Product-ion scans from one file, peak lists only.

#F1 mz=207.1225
66.1933 23
148.5864 26
157.1225 100

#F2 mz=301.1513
55.0551 31
77.0603 46
98.9845 100
131.0854 39
158.0814 68
251.1513 90

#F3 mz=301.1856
59.0499 100
98.9846 33
117.0912 65
251.1856 34

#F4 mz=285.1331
73.0291 80
87.0267 96
92.0169 100
150.0663 92
235.1331 90

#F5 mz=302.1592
85.0111 31
101.0601 100
133.0859 29
205.9879 23
217.1074 23
235.1543 31
252.1592 33

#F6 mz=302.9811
71.0500 23
95.0860 32
167.0730 38
210.0915 100
252.9811 46

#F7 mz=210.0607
60.0451 49
69.0454 39
74.0607 46
84.0816 26
85.0111 35
101.0600 60
109.0286 42
114.0552 99
128.0707 23
131.9745 47
160.0607 100

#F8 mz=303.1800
53.0030 34
67.0549 50
81.0340 23
91.0547 35
97.0290 54
107.0858 42
113.0599 32
137.0963 31
197.1069 30
229.9653 66
252.9811 82
253.1800 100

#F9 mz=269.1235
58.0659 72
70.0659 80
86.0606 100
219.1235 46

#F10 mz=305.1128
171.0142 32
179.0731 28
194.0967 100
227.0768 23
255.1127 50

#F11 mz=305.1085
155.0195 25
171.0142 55
191.0734 35
193.0890 100
227.0770 48
255.1085 34

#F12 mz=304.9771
107.0858 23
139.0755 30
149.0599 100
223.0964 26
227.1281 53
254.9771 29

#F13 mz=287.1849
55.0550 34
67.0550 45
153.0040 41
155.0191 43
199.0453 35
227.0768 100
237.1849 57

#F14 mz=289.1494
131.0730 24
151.0186 55
152.0137 46
165.0217 53
171.9718 71
183.9718 64
239.1494 100

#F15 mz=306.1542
99.0444 33
171.0144 27
172.0135 27
239.1129 100
256.1542 39

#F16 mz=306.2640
177.1124 26
191.9718 23
239.1493 100
256.2640 23

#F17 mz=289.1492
55.0550 42
69.0705 39
81.0705 35
211.1447 32
239.1492 100
